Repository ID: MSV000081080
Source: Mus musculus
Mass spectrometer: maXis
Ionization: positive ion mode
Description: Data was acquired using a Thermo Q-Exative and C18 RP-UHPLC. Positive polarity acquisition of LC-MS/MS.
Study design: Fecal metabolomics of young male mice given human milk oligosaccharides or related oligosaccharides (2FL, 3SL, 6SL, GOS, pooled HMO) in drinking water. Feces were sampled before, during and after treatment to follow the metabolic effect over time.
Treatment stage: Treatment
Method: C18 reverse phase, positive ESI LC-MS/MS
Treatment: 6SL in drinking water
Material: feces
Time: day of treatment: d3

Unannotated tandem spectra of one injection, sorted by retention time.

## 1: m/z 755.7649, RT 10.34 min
* 755.7654 (100.0)
* 706.7342 (8.0)
* 707.0719 (5.0)
* 707.4067 (4.3)
* 707.7432 (2.8)
* 752.7638 (2.6)
* 692.0669 (2.1)
* 692.4023 (2.0)
* 708.0743 (2.0)
* 439.2325 (2.0)
* 701.3844 (1.9)
* 753.4279 (1.8)
* 607.3284 (1.8)
* 482.2615 (1.7)
* 678.3878 (1.6)
* 526.2892 (1.6)
* 449.2257 (1.6)
* 512.2655 (1.5)

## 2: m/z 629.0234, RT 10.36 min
* 629.0235 (100.0)
* 447.2406 (2.2)
* 563.3134 (1.7)
* 389.2066 (1.5)
* 505.2778 (1.5)
* 409.2224 (1.5)
* 438.2386 (1.4)
* 621.3463 (1.4)
* 467.2532 (1.2)
* 496.2744 (1.1)
* 117.0779 (1.1)
* 380.1998 (1.0)
* 331.1707 (0.9)
* 351.1850 (0.8)
* 371.1975 (0.7)
* 467.7567 (0.7)
* 554.3118 (0.7)
* 390.2117 (0.7)

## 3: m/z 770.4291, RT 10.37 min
* 770.4293 (100.0)
* 621.3417 (2.3)
* 476.7449 (2.0)
* 767.4222 (1.9)
* 447.2287 (1.9)
* 476.2407 (1.8)
* 534.7756 (1.8)
* 361.1755 (1.6)
* 534.2749 (1.6)
* 563.7944 (1.6)
* 505.2581 (1.6)
* 621.8389 (1.6)
* 692.7179 (1.6)
* 737.4140 (1.6)
* 726.4108 (1.5)
* 331.1490 (1.5)
* 677.3706 (1.4)
* 375.1934 (1.4)

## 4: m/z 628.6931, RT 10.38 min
* 628.6931 (100.0)
* 447.2429 (2.1)
* 505.2784 (1.9)
* 621.3530 (1.9)
* 389.2076 (1.9)
* 438.2421 (1.6)
* 563.3132 (1.5)
* 409.2241 (1.3)
* 467.2598 (1.2)
* 496.2780 (1.0)
* 117.0788 (0.9)
* 331.1709 (0.9)
* 438.7403 (0.9)
* 313.1659 (0.8)
* 380.7064 (0.8)
* 496.7787 (0.8)
* 380.2050 (0.8)
* 622.3579 (0.8)

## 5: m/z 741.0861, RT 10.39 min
* 741.0855 (100.0)
* 692.7238 (5.7)
* 692.3961 (3.6)
* 692.0562 (3.3)
* 693.0563 (2.7)
* 467.2603 (1.9)
* 677.3822 (1.8)
* 99.0704 (1.8)
* 108.0722 (1.7)
* 505.2803 (1.6)
* 511.2774 (1.6)
* 737.4260 (1.5)
* 540.7948 (1.4)
* 388.1978 (1.4)
* 419.2177 (1.4)
* 410.2214 (1.4)
* 695.3691 (1.4)
* 504.2693 (1.3)

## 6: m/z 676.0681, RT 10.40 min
* 628.6900 (100.0)
* 629.0272 (98.2)
* 389.2065 (73.5)
* 453.2436 (71.6)
* 447.2449 (70.9)
* 563.3161 (70.0)
* 419.2190 (66.1)
* 380.2086 (62.1)
* 409.2218 (60.4)
* 331.1733 (58.5)
* 477.2512 (57.4)
* 505.2802 (56.9)
* 629.3572 (56.9)
* 351.1903 (53.0)
* 621.3518 (49.0)
* 424.7298 (48.4)
* 467.2594 (45.0)
* 361.1781 (42.8)

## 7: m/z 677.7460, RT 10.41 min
* 677.7467 (100.0)
* 505.3006 (1.3)
* 389.2229 (1.1)
* 447.2609 (1.0)
* 395.2234 (1.0)
* 424.2389 (1.0)
* 419.2336 (1.0)
* 621.3769 (1.0)
* 482.2849 (0.9)
* 593.3468 (0.8)
* 409.2367 (0.8)
* 651.3827 (0.8)
* 467.2741 (0.7)
* 535.3116 (0.7)
* 477.2729 (0.7)
* 453.2630 (0.7)
* 511.2971 (0.7)
* 438.2622 (0.7)

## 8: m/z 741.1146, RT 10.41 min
* 741.1155 (100.0)
* 692.4162 (2.0)
* 692.7523 (2.0)
* 679.4100 (1.3)
* 738.1021 (1.1)
* 692.0835 (1.1)
* 177.0991 (1.1)
* 505.2993 (1.1)
* 577.8337 (1.0)
* 151.0721 (1.0)
* 678.0763 (1.0)
* 117.0843 (1.0)
* 678.4227 (1.0)
* 409.2397 (1.0)
* 417.2316 (0.9)
* 621.3718 (0.9)
* 693.0829 (0.9)
* 738.4506 (0.9)

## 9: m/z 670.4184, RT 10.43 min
* 117.0820 (100.0)
* 395.2237 (85.8)
* 424.2436 (76.3)
* 419.2359 (70.0)
* 447.2627 (62.5)
* 438.2576 (62.4)
* 467.2757 (61.4)
* 389.2225 (57.1)
* 477.2742 (56.0)
* 453.2595 (55.7)
* 628.7146 (49.6)
* 409.2399 (48.4)
* 496.2904 (45.6)
* 361.1917 (44.2)
* 431.2438 (43.3)
* 505.2994 (42.5)
* 467.7814 (40.6)
* 482.2781 (40.3)

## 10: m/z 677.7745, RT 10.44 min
* 677.7744 (100.0)
* 447.2812 (1.4)
* 366.2224 (1.2)
* 563.3633 (1.0)
* 424.2602 (0.9)
* 438.2762 (0.9)
* 505.3184 (0.9)
* 395.2407 (0.9)
* 482.3011 (0.9)
* 389.2387 (0.8)
* 489.3019 (0.8)
* 593.3708 (0.8)
* 380.2336 (0.8)
* 453.2813 (0.8)
* 621.4041 (0.8)
* 419.2499 (0.8)
* 357.2193 (0.7)
* 535.3306 (0.7)

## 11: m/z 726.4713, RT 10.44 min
* 726.4719 (100.0)
* 677.7751 (3.8)
* 677.4357 (2.6)
* 678.1066 (2.5)
* 395.2396 (1.5)
* 381.2269 (1.4)
* 678.4396 (1.4)
* 679.4435 (1.3)
* 439.2708 (1.3)
* 468.2855 (1.3)
* 467.2910 (1.3)
* 447.2805 (1.3)
* 357.2161 (1.2)
* 689.6796 (1.1)
* 453.2807 (1.1)
* 678.7718 (1.0)
* 419.2482 (1.0)
* 533.3328 (0.9)

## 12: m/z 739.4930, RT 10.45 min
* 735.8021 (100.0)
* 736.1337 (94.4)
* 736.4754 (75.5)
* 409.2565 (60.0)
* 461.2731 (58.0)
* 736.8006 (53.9)
* 447.2791 (50.8)
* 692.1078 (49.2)
* 432.2557 (46.7)
* 438.2720 (45.1)
* 467.2932 (39.0)
* 692.7777 (38.3)
* 505.3161 (38.0)
* 519.3180 (37.5)
* 679.4437 (37.4)
* 692.4451 (36.8)
* 151.0803 (36.3)
* 389.2385 (35.9)

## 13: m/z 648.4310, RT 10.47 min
* 648.4287 (100.0)
* 467.2976 (3.2)
* 621.4107 (3.1)
* 117.0882 (3.0)
* 438.2773 (2.9)
* 351.2170 (2.9)
* 467.7974 (2.8)
* 628.7516 (2.8)
* 554.3660 (2.7)
* 563.3595 (2.6)
* 505.3229 (2.5)
* 447.2858 (2.4)
* 380.2440 (2.4)
* 389.2436 (2.4)
* 525.3469 (2.4)
* 629.0756 (2.3)
* 409.7574 (2.1)
* 157.1184 (1.9)

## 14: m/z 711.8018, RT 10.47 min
* 711.8023 (100.0)
* 663.4351 (4.7)
* 663.7700 (4.1)
* 663.1042 (4.0)
* 662.7674 (3.7)
* 117.0893 (2.4)
* 505.3297 (2.2)
* 446.2827 (2.0)
* 709.1581 (1.9)
* 709.4707 (1.9)
* 351.2199 (1.8)
* 453.2882 (1.6)
* 679.4401 (1.6)
* 692.1132 (1.6)
* 478.2968 (1.5)
* 709.9730 (1.5)
* 389.2443 (1.5)
* 664.1010 (1.4)

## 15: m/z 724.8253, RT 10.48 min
* 721.8027 (100.0)
* 677.7806 (78.5)
* 721.4647 (67.0)
* 677.4421 (53.3)
* 678.1143 (50.8)
* 438.2786 (43.7)
* 721.1298 (42.8)
* 497.3140 (42.2)
* 526.3304 (41.9)
* 439.2667 (40.7)
* 722.4683 (40.0)
* 679.4477 (39.9)
* 447.2856 (36.3)
* 389.2486 (35.7)
* 409.2586 (33.4)
* 175.1297 (33.1)
* 563.3643 (33.0)
* 505.3223 (32.1)

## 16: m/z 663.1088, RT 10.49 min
* 663.1096 (100.0)
* 505.3296 (1.4)
* 447.2844 (1.2)
* 563.3689 (1.2)
* 389.2447 (1.1)
* 380.2415 (1.0)
* 489.3132 (0.9)
* 431.2723 (0.9)
* 409.2615 (0.8)
* 433.2705 (0.8)
* 373.2318 (0.8)
* 460.2946 (0.8)
* 117.0894 (0.7)
* 375.2312 (0.7)
* 460.7995 (0.7)
* 491.3161 (0.7)
* 621.4105 (0.7)
* 299.1812 (0.6)

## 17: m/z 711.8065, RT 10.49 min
* 711.8066 (100.0)
* 663.4424 (3.4)
* 709.9747 (1.8)
* 663.1072 (1.4)
* 117.0895 (1.4)
* 662.7716 (1.4)
* 663.7753 (1.4)
* 438.2867 (1.3)
* 467.3023 (1.1)
* 680.4651 (1.1)
* 505.3250 (1.1)
* 137.1060 (1.0)
* 417.2598 (1.0)
* 475.2961 (1.0)
* 389.2428 (1.0)
* 621.4091 (1.0)
* 453.2850 (1.0)
* 446.2773 (1.0)

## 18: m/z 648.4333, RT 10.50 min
* 648.4335 (100.0)
* 389.2469 (3.0)
* 505.3289 (2.8)
* 496.3262 (2.4)
* 621.4107 (2.3)
* 447.2894 (2.2)
* 186.1202 (2.1)
* 563.3718 (2.0)
* 438.2816 (1.9)
* 409.2660 (1.9)
* 496.8247 (1.8)
* 175.1280 (1.6)
* 646.1695 (1.6)
* 448.2929 (1.5)
* 108.0830 (1.4)
* 645.6630 (1.4)
* 380.2404 (1.4)
* 525.3432 (1.4)

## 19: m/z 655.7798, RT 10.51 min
* 117.0901 (100.0)
* 489.3191 (90.6)
* 433.2697 (88.0)
* 380.2425 (84.8)
* 389.2435 (80.4)
* 447.2863 (77.3)
* 373.2327 (75.2)
* 409.2616 (72.8)
* 431.2737 (67.1)
* 375.2351 (60.2)
* 467.3019 (58.9)
* 496.3183 (56.4)
* 313.1928 (55.6)
* 525.3384 (54.7)
* 438.2827 (51.0)
* 438.7839 (48.1)
* 402.2568 (47.8)
* 371.2347 (45.3)

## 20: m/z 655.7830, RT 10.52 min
* 467.3034 (100.0)
* 447.2882 (87.5)
* 431.2720 (85.9)
* 489.3185 (76.4)
* 409.2640 (73.9)
* 460.2990 (71.1)
* 518.3362 (71.1)
* 402.2560 (59.7)
* 371.2360 (55.5)
* 375.2293 (53.2)
* 389.2485 (50.8)
* 380.2444 (45.6)
* 438.2825 (45.6)
* 115.0741 (45.0)
* 653.4286 (44.3)
* 438.7861 (43.8)
* 433.2721 (43.1)
* 373.2358 (42.4)

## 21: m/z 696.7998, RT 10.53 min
* 696.8000 (100.0)
* 648.4378 (8.5)
* 648.0992 (4.7)
* 648.7690 (2.8)
* 694.4609 (2.2)
* 424.7698 (2.2)
* 677.4515 (2.2)
* 389.2493 (2.2)
* 438.2871 (2.2)
* 482.3092 (2.1)
* 447.2906 (2.1)
* 563.3693 (2.0)
* 233.1747 (2.0)
* 511.8303 (2.0)
* 380.2443 (1.9)
* 175.1307 (1.9)
* 621.4168 (1.9)
* 108.0840 (1.9)

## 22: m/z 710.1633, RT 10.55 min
* 663.1182 (100.0)
* 662.7814 (58.8)
* 447.2925 (55.5)
* 475.3066 (49.6)
* 663.4507 (46.8)
* 388.2451 (44.9)
* 505.3326 (42.2)
* 389.2496 (42.1)
* 695.4571 (40.1)
* 438.2892 (39.0)
* 417.7668 (37.2)
* 563.3770 (37.0)
* 446.7869 (36.8)
* 562.3693 (35.2)
* 409.2699 (34.4)
* 621.4146 (33.2)
* 359.2222 (32.8)
* 679.4615 (31.8)

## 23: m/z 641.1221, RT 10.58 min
* 409.2733 (100.0)
* 438.2946 (85.0)
* 447.3002 (84.1)
* 467.3141 (60.0)
* 389.2576 (55.0)
* 409.7711 (51.5)
* 496.3362 (49.8)
* 438.7941 (48.6)
* 175.1366 (46.4)
* 380.2528 (41.9)
* 331.2128 (39.7)
* 117.0936 (39.1)
* 351.2281 (37.7)
* 313.1997 (37.0)
* 505.3413 (36.4)
* 563.3834 (35.5)
* 525.3562 (33.2)
* 496.8357 (33.0)

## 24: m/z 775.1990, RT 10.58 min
* 775.1998 (100.0)
* 726.4985 (4.8)
* 402.2695 (2.4)
* 726.1711 (2.2)
* 727.4955 (2.0)
* 648.4427 (1.9)
* 117.0909 (1.9)
* 157.1272 (1.9)
* 395.2491 (1.9)
* 380.7447 (1.7)
* 697.1497 (1.7)
* 648.1069 (1.6)
* 438.7850 (1.6)
* 726.8359 (1.5)
* 663.4442 (1.5)
* 504.3379 (1.5)
* 438.2897 (1.5)
* 711.4858 (1.5)

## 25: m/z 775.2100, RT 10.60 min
* 775.2126 (100.0)
* 726.5076 (3.0)
* 454.2967 (2.8)
* 518.3555 (2.6)
* 425.2733 (2.5)
* 727.5131 (2.5)
* 737.5235 (2.5)
* 396.2462 (2.3)
* 525.3694 (2.3)
* 711.5111 (2.2)
* 697.4977 (2.1)
* 726.8399 (2.0)
* 454.7932 (2.0)
* 447.3062 (1.9)
* 772.5300 (1.9)
* 648.1187 (1.9)
* 438.7992 (1.8)
* 606.4178 (1.8)

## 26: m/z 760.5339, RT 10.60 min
* 760.5351 (100.0)
* 711.8336 (7.8)
* 712.1702 (5.5)
* 711.5010 (4.3)
* 648.4545 (4.1)
* 648.1254 (2.8)
* 696.8276 (2.6)
* 712.5006 (2.4)
* 389.2620 (2.1)
* 758.8651 (2.1)
* 757.5275 (2.0)
* 197.1212 (1.9)
* 395.2594 (1.8)
* 446.2974 (1.8)
* 361.2280 (1.7)
* 613.4126 (1.7)
* 395.7658 (1.7)
* 186.1295 (1.6)

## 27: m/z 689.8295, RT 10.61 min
* 648.1240 (100.0)
* 648.4583 (75.8)
* 482.3292 (66.8)
* 511.3507 (64.1)
* 366.2426 (61.9)
* 409.2800 (59.6)
* 447.3066 (56.5)
* 395.2636 (51.6)
* 453.3072 (46.6)
* 380.2506 (44.3)
* 505.3490 (44.2)
* 117.0936 (44.1)
* 424.7841 (43.9)
* 540.3687 (39.9)
* 424.2838 (38.3)
* 467.8220 (38.0)
* 419.2734 (34.3)
* 186.1268 (32.9)

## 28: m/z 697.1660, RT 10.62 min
* 697.1667 (100.0)
* 679.4847 (1.3)
* 505.3497 (1.1)
* 424.2869 (0.9)
* 563.3984 (0.9)
* 395.2687 (0.9)
* 447.3094 (0.8)
* 648.7950 (0.8)
* 419.2769 (0.8)
* 648.4616 (0.7)
* 453.8099 (0.7)
* 482.3305 (0.7)
* 380.2616 (0.7)
* 117.0952 (0.7)
* 438.3028 (0.7)
* 621.4406 (0.6)
* 453.3112 (0.6)
* 351.2356 (0.6)

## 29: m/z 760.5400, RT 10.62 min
* 760.5425 (100.0)
* 711.8452 (3.0)
* 712.1783 (2.9)
* 711.5006 (2.8)
* 697.5044 (2.1)
* 712.5013 (2.0)
* 438.8075 (1.7)
* 403.7631 (1.7)
* 697.1593 (1.6)
* 548.3719 (1.6)
* 648.4717 (1.5)
* 417.2732 (1.5)
* 177.1185 (1.5)
* 431.2956 (1.4)
* 133.0901 (1.4)
* 447.3092 (1.3)
* 371.2560 (1.3)
* 709.5099 (1.3)

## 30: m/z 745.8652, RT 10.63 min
* 745.8660 (100.0)
* 697.1668 (7.6)
* 696.8281 (6.8)
* 697.4979 (6.8)
* 697.8283 (5.3)
* 351.2356 (2.2)
* 698.1613 (2.1)
* 117.0950 (1.9)
* 424.2911 (1.7)
* 438.2985 (1.7)
* 453.8071 (1.6)
* 584.4026 (1.6)
* 460.3108 (1.5)
* 447.3182 (1.5)
* 648.1290 (1.4)
* 255.1669 (1.4)
* 743.1941 (1.3)
* 186.1278 (1.3)
